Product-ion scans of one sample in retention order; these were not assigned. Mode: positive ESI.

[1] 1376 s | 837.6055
90.977=3
158.964=1
226.952=4
362.926=2
430.913=2
837.606=100

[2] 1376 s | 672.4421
90.977=2
129.988=2
226.951=2
227.200=2
265.962=4
307.265=1
672.442=100

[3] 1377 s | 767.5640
90.977=7
226.951=13
362.925=4
765.503=15
766.005=21
767.563=100

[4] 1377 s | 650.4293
649.452=3
650.429=100

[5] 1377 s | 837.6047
90.976=2
226.951=3
362.928=2
430.914=2
837.605=100

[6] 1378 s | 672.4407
90.976=2
226.951=1
227.198=1
265.962=3
672.442=100

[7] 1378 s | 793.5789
733.645=3
793.580=100

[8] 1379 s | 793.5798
733.645=2
793.579=100

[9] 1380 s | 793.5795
728.485=2
793.580=100

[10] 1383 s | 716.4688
70.065=12
115.087=11
116.071=3
137.069=6
405.349=9
423.359=5
716.468=100

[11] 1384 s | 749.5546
226.951=3
716.467=13
716.969=15
717.473=6
747.611=11
749.554=100

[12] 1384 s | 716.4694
70.065=16
115.087=13
137.069=5
405.348=6
423.358=7
716.468=100

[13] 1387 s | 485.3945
485.394=100

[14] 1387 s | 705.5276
70.065=10
90.977=13
115.087=5
226.952=21
705.528=100

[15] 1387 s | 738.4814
265.962=7
401.936=4
441.308=8
738.483=100

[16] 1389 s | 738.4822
226.952=5
265.962=9
441.308=5
738.482=100

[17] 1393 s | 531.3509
531.351=100
531.387=26

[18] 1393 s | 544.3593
544.359=100
544.859=58

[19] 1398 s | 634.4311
90.977=18
158.964=4
226.952=52
294.939=5
362.927=11
430.916=4
634.434=100

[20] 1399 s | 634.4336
90.977=19
158.965=4
226.952=55
294.940=4
362.927=11
430.917=3
634.434=100

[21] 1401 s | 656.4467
655.438=49
655.941=35
656.445=100

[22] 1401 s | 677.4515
677.452=100

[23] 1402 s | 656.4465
655.440=58
655.941=49
656.447=100

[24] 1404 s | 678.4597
676.944=3
678.460=100

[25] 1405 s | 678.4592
70.065=2
678.460=100

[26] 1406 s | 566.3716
90.977=37
158.965=7
226.952=100
294.938=6
362.927=18
566.373=55

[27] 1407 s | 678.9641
677.453=93
678.962=100

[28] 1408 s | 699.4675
90.977=22
158.963=7
226.952=39
362.926=16
430.914=8
699.466=100

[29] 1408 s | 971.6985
90.977=3
158.963=2
226.951=3
430.915=4
971.699=100

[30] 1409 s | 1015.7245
90.976=2
1015.726=100

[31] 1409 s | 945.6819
90.977=4
129.988=3
943.647=4
945.685=100

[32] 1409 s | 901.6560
763.593=3
764.595=2
899.651=2
901.659=100

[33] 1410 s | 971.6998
362.926=1
430.915=1
689.442=1
771.525=1
971.700=100

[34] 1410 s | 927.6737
645.417=1
927.673=100

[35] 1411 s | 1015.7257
733.470=1
815.550=1
816.553=1
1015.725=100

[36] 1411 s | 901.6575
763.594=3
899.623=3
901.658=100

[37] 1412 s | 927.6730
645.419=1
717.440=1
927.675=100

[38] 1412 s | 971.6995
158.964=1
689.445=1
971.701=100

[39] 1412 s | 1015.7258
90.976=1
733.472=2
1015.726=100

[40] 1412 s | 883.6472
883.648=100

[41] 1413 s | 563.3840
90.977=2
226.952=6
362.928=2
561.395=2
563.384=100

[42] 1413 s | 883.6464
883.647=100

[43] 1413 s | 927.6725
645.416=1
717.436=1
927.672=100

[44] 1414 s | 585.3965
585.396=100

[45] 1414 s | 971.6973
90.976=1
430.914=1
971.699=100

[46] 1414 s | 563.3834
90.976=2
226.952=6
561.396=2
563.383=100

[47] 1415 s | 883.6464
883.646=100

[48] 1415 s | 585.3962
227.201=1
585.396=100

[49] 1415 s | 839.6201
90.976=1
226.951=1
362.925=1
781.642=1
839.620=100

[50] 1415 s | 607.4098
90.977=1
226.951=2
227.200=1
265.962=3
572.393=1
576.383=1
605.421=1
607.409=100

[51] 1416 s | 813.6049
226.952=2
759.663=3
813.604=100

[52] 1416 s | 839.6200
226.951=1
362.927=1
839.619=100

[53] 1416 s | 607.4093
226.951=1
227.200=1
265.962=2
607.409=100

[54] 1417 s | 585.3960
585.396=100

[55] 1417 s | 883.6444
601.393=1
883.647=100

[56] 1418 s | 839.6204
226.952=1
839.620=100

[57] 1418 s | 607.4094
226.950=1
227.200=1
265.963=1
309.278=1
607.409=100

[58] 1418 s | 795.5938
607.409=1
795.593=100

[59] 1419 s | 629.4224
227.202=1
594.396=1
629.423=100

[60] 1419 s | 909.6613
839.620=4
840.622=3
909.662=100

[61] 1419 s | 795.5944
795.594=100

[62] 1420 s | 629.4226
227.201=1
309.278=1
629.422=100

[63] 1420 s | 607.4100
226.952=1
227.201=1
265.963=2
607.409=100

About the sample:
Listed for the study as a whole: Alphaproteobacteria, Gammaproteobacteria, Epsilonproteobacteria, Rubrobacteridae
Instrument: maXis
Method: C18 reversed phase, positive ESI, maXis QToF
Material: bacterial cells
Extract: acetone extract of biomass
Title: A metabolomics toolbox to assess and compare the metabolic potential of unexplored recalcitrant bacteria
